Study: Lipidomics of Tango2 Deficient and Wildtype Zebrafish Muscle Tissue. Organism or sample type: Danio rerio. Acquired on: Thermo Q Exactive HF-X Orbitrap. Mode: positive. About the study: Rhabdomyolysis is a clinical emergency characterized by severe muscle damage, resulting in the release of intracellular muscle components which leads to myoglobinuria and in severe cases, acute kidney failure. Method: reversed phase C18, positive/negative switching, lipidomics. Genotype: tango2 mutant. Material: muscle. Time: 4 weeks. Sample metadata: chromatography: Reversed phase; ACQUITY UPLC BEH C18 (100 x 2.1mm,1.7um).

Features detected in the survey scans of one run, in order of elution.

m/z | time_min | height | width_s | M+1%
736.5279 | 8.28 | 4.0e7 | 8 | 48
812.5801 | 8.28 | 3.5e7 | 8 | 48
671.5591 | 8.28 | 1.1e7 | 8 | 41
852.6068 | 8.28 | 6.2e6 | 9 | 53
774.5432 | 8.28 | 5.8e6 | 7 | -
1204.3353 | 8.28 | 5.0e6 | 458 | -
842.5098 | 8.28 | 4.9e6 | 7 | -
512.4678 | 8.28 | 4.4e6 | 7 | -
787.5483 | 8.28 | 4.4e6 | 8 | -
1230.5373 | 8.30 | 8.1e7 | 11 | 84
597.4880 | 8.30 | 2.3e7 | 8 | 45
695.4459 | 8.30 | 1.8e7 | 11 | 56
630.4766 | 8.30 | 1.7e7 | 8 | 39
429.3726 | 8.30 | 1.3e7 | 8 | 36
794.5717 | 8.30 | 8.8e6 | 9 | -
774.5041 | 8.30 | 8.5e6 | 7 | -
838.5589 | 8.30 | 8.2e6 | 7 | -
710.5133 | 8.30 | 6.1e6 | 9 | -
811.5558 | 8.30 | 6.1e6 | 5 | -
857.5173 | 8.30 | 6.1e6 | 16 | -
796.5482 | 8.30 | 4.5e6 | 34 | -
762.5432 | 8.33 | 6.5e7 | 9 | 49
883.5312 | 8.33 | 2.8e7 | 30 | -
335.2579 | 8.33 | 9.2e6 | 5 | -
600.4629 | 8.33 | 8.7e6 | 5 | -
814.5389 | 8.33 | 7.5e6 | 7 | 61
623.3861 | 8.33 | 6.7e6 | 5 | -
612.4660 | 8.33 | 6.2e6 | 7 | -
583.4361 | 8.33 | 5.4e6 | 7 | -
724.5276 | 8.33 | 4.1e6 | 7 | -
788.5588 | 8.35 | 4.7e7 | 8 | 58
679.4482 | 8.35 | 2.9e7 | 11 | 51
661.5281 | 8.35 | 7.6e6 | 7 | -
1132.3149 | 8.35 | 3.8e6 | 22 | -
884.5789 | 8.37 | 2.2e7 | 9 | 52
1506.0524 | 8.37 | 8.1e6 | 12 | 113
1744.1355 | 8.37 | 7.1e6 | 7 | 99
1688.0712 | 8.37 | 6.0e6 | 9 | 83
1203.3369 | 8.37 | 5.4e6 | 261 | -
841.4763 | 8.37 | 5.1e6 | 8 | -
916.5265 | 8.39 | 3.0e7 | 8 | 54
1618.0864 | 8.39 | 2.5e7 | 7 | 102
1725.1344 | 8.39 | 1.4e7 | 5 | -
1762.1464 | 8.39 | 1.1e7 | 5 | 82
1779.1176 | 8.39 | 9.5e6 | 5 | 69
1518.0566 | 8.39 | 5.5e6 | 24 | 66
1642.1010 | 8.39 | 5.1e6 | 7 | -
1730.1169 | 8.39 | 5.0e6 | 8 | 125
219.7671 | 8.39 | 4.8e6 | 5 | -
1644.1029 | 8.41 | 1.7e7 | 11 | 100
1694.1185 | 8.41 | 1.2e7 | 7 | 92
1668.1135 | 8.41 | 1.0e7 | 7 | 106
673.5185 | 8.41 | 8.5e6 | 9 | 40
661.4384 | 8.41 | 7.4e6 | 9 | 59
1732.1338 | 8.44 | 8.5e7 | 7 | 118
1664.0699 | 8.44 | 4.2e7 | 7 | 100
701.6184 | 8.44 | 4.3e6 | 37 | -
1682.1177 | 8.46 | 7.8e7 | 9 | 112
1633.1057 | 8.46 | 6.6e7 | 8 | -
1572.0036 | 8.46 | 3.3e7 | 7 | 99
1709.1336 | 8.46 | 3.2e7 | 12 | 63
808.4887 | 8.46 | 1.1e7 | 7 | 52
892.5256 | 8.46 | 7.4e6 | 5 | -
750.5042 | 8.46 | 4.8e6 | 9 | -
844.5815 | 8.46 | 4.7e6 | 5 | -
1672.1150 | 8.46 | 3.7e6 | 8 | -
1590.0551 | 8.48 | 3.5e7 | 13 | 99
1532.0710 | 8.48 | 2.8e7 | 12 | 89
880.5135 | 8.48 | 2.6e7 | 11 | -
876.5514 | 8.48 | 2.6e7 | 7 | 49
850.5743 | 8.48 | 2.3e7 | 7 | 52
776.5192 | 8.48 | 1.7e7 | 9 | 44
1540.0389 | 8.48 | 1.3e7 | 7 | 106
1482.0564 | 8.48 | 7.1e6 | 9 | 94
712.5280 | 8.48 | 6.7e6 | 15 | -
763.5099 | 8.48 | 4.8e6 | 8 | -
1580.0687 | 8.48 | 4.4e6 | 5 | -
1508.0700 | 8.50 | 2.7e7 | 7 | 83
1620.1004 | 8.50 | 1.9e7 | 13 | 95
760.5459 | 8.50 | 4.3e6 | 8 | -
767.4608 | 8.53 | 5.8e6 | 7 | -
826.5357 | 8.55 | 7.3e7 | 8 | 55
1582.0859 | 8.55 | 3.6e7 | 13 | 104
810.5630 | 8.55 | 2.5e7 | 8 | 53
1570.0871 | 8.55 | 2.5e7 | 12 | 116
842.5090 | 8.55 | 2.2e7 | 8 | 38
738.5441 | 8.55 | 1.7e7 | 12 | 70
1626.1158 | 8.55 | 7.5e6 | 5 | 117
520.3404 | 8.55 | 4.7e6 | 8 | -
822.5644 | 8.57 | 7.4e7 | 9 | 55
647.4228 | 8.57 | 6.4e7 | 7 | 38
857.5179 | 8.57 | 1.2e7 | 7 | -
1595.0883 | 8.57 | 1.1e7 | 13 | -
1544.0692 | 8.57 | 9.6e6 | 13 | 80
850.5981 | 8.57 | 9.2e6 | 7 | 40
591.3604 | 8.57 | 4.8e6 | 7 | -
623.3857 | 8.57 | 4.0e6 | 5 | -
597.4880 | 8.59 | 7.1e7 | 7 | 43
1640.0694 | 8.59 | 5.8e7 | 5 | 92
824.5236 | 8.59 | 2.4e7 | 7 | 57
691.5391 | 8.59 | 2.0e7 | 8 | 46
683.5039 | 8.59 | 1.1e7 | 7 | -
874.5419 | 8.59 | 6.6e6 | 7 | -
634.4797 | 8.59 | 5.8e6 | 7 | -
724.5362 | 8.59 | 3.7e6 | 18 | -
858.5056 | 8.61 | 3.7e7 | 6 | 44
750.5432 | 8.61 | 3.5e7 | 6 | 54
1719.0476 | 8.61 | 2.3e7 | 6 | 89
1694.0300 | 8.61 | 1.9e7 | 5 | 63
1622.0155 | 8.61 | 1.7e7 | 5 | 111
908.5444 | 8.61 | 1.6e7 | 19 | -
608.4649 | 8.61 | 1.5e7 | 6 | 37
884.5374 | 8.61 | 1.4e7 | 10 | -
1602.0533 | 8.61 | 8.6e6 | 5 | 110
874.4805 | 8.61 | 7.8e6 | 6 | -
1718.0375 | 8.61 | 6.5e6 | 5 | -
842.5281 | 8.61 | 5.7e6 | 6 | -
718.5295 | 8.61 | 3.8e6 | 6 | -
842.5693 | 8.63 | 3.7e7 | 10 | 52
835.5679 | 8.63 | 3.3e7 | 8 | -
1614.0503 | 8.63 | 2.0e7 | 6 | 117
366.3731 | 8.63 | 1.7e7 | 8 | 39
354.2791 | 8.63 | 1.1e7 | 6 | 33
851.6378 | 8.63 | 1.0e7 | 9 | -
385.2737 | 8.63 | 5.4e6 | 9 | -
339.2892 | 8.63 | 4.1e6 | 5 | -
1629.0649 | 8.63 | 3.6e6 | 8 | -
1690.0878 | 8.66 | 2.9e7 | 8 | 117
340.3574 | 8.66 | 2.3e7 | 8 | 22
218.8302 | 8.66 | 1.5e7 | 13 | -
870.6008 | 8.66 | 1.4e7 | 8 | 61
723.5343 | 8.66 | 7.8e6 | 10 | -
1648.0320 | 8.68 | 2.6e7 | 8 | 86
1708.1360 | 8.68 | 1.8e7 | 5 | 104
1666.0871 | 8.68 | 9.0e6 | 12 | 89
1716.1084 | 8.68 | 3.7e6 | 6 | 166
876.5545 | 8.70 | 1.2e7 | 14 | -
1658.1188 | 8.72 | 4.8e7 | 9 | 104
1568.1078 | 8.72 | 3.5e7 | 6 | 91
1592.0754 | 8.72 | 2.9e7 | 10 | 95
1663.1510 | 8.72 | 2.3e7 | 5 | -
573.4881 | 8.72 | 1.6e7 | 8 | 43
1734.1510 | 8.72 | 1.5e7 | 6 | 84
786.5610 | 8.72 | 1.3e7 | 13 | 37
818.5113 | 8.72 | 1.2e7 | 9 | 56
1598.0168 | 8.72 | 4.9e6 | 10 | 141
774.5062 | 8.72 | 4.6e6 | 13 | -
1684.1355 | 8.74 | 4.2e7 | 8 | 102
1542.0572 | 8.74 | 1.9e7 | 5 | 107
1652.1300 | 8.74 | 1.4e7 | 6 | 117
902.5661 | 8.74 | 8.3e6 | 10 | 52
1575.0256 | 8.74 | 6.1e6 | 5 | -
1525.1017 | 8.74 | 5.6e6 | 6 | -
814.5752 | 8.76 | 7.4e7 | 8 | 62
1676.1312 | 8.76 | 1.0e7 | 6 | 102
1711.1541 | 8.76 | 8.6e6 | 14 | 70
1578.0606 | 8.76 | 3.6e6 | 5 | -
834.5638 | 8.78 | 7.5e7 | 5 | 50
1546.0864 | 8.78 | 4.8e7 | 12 | -
1570.0958 | 8.78 | 2.9e7 | 9 | -
677.4327 | 8.78 | 1.7e7 | 12 | 51
864.5904 | 8.78 | 1.7e7 | 6 | 66
1566.0545 | 8.78 | 1.6e7 | 5 | 90
647.5031 | 8.78 | 1.6e7 | 8 | 52
859.5323 | 8.78 | 1.3e7 | 9 | 44
1646.1211 | 8.78 | 1.3e7 | 12 | 92
1525.0069 | 8.78 | 9.5e6 | 5 | -
877.5578 | 8.78 | 9.1e6 | 13 | -
1057.2969 | 8.78 | 5.4e6 | 445 | -
737.4921 | 8.78 | 5.3e6 | 11 | -
1555.0852 | 8.78 | 5.1e6 | 5 | -
712.4918 | 8.78 | 5.1e6 | 8 | -
1530.0897 | 8.78 | 4.6e6 | 13 | -
1581.1032 | 8.78 | 4.3e6 | 5 | -
1670.1276 | 8.78 | 4.3e6 | 6 | -
1205.3356 | 8.78 | 3.6e6 | 18 | -
1596.1058 | 8.80 | 3.9e7 | 13 | 97
826.5371 | 8.80 | 2.7e7 | 10 | 56
771.5727 | 8.80 | 2.3e7 | 6 | -
776.5600 | 8.80 | 2.2e7 | 8 | -
784.5482 | 8.80 | 1.4e7 | 6 | 45
842.5123 | 8.80 | 8.3e6 | 6 | 55
726.5429 | 8.80 | 7.1e6 | 5 | 41
784.4889 | 8.80 | 6.0e6 | 6 | -
1797.6955 | 8.80 | 5.0e6 | 6 | -
1702.1416 | 8.80 | 4.3e6 | 6 | 96
240.2321 | 8.80 | 4.3e6 | 6 | -
798.5631 | 8.80 | 3.7e6 | 8 | -
846.6019 | 8.83 | 3.8e7 | 6 | 52
716.5223 | 8.83 | 2.4e7 | 24 | 39
429.3726 | 8.83 | 1.5e7 | 10 | 36
690.5071 | 8.83 | 1.4e7 | 8 | 52
1520.0748 | 8.83 | 9.5e6 | 28 | 97
531.4081 | 8.83 | 7.2e6 | 6 | -
1672.1344 | 8.83 | 3.8e6 | 12 | -
678.5069 | 8.85 | 7.1e7 | 6 | 41
738.5433 | 8.85 | 7.1e7 | 13 | 45
852.5520 | 8.85 | 6.0e7 | 10 | 53
1484.6296 | 8.85 | 1.5e7 | 9 | 94
776.5207 | 8.85 | 1.1e7 | 18 | -
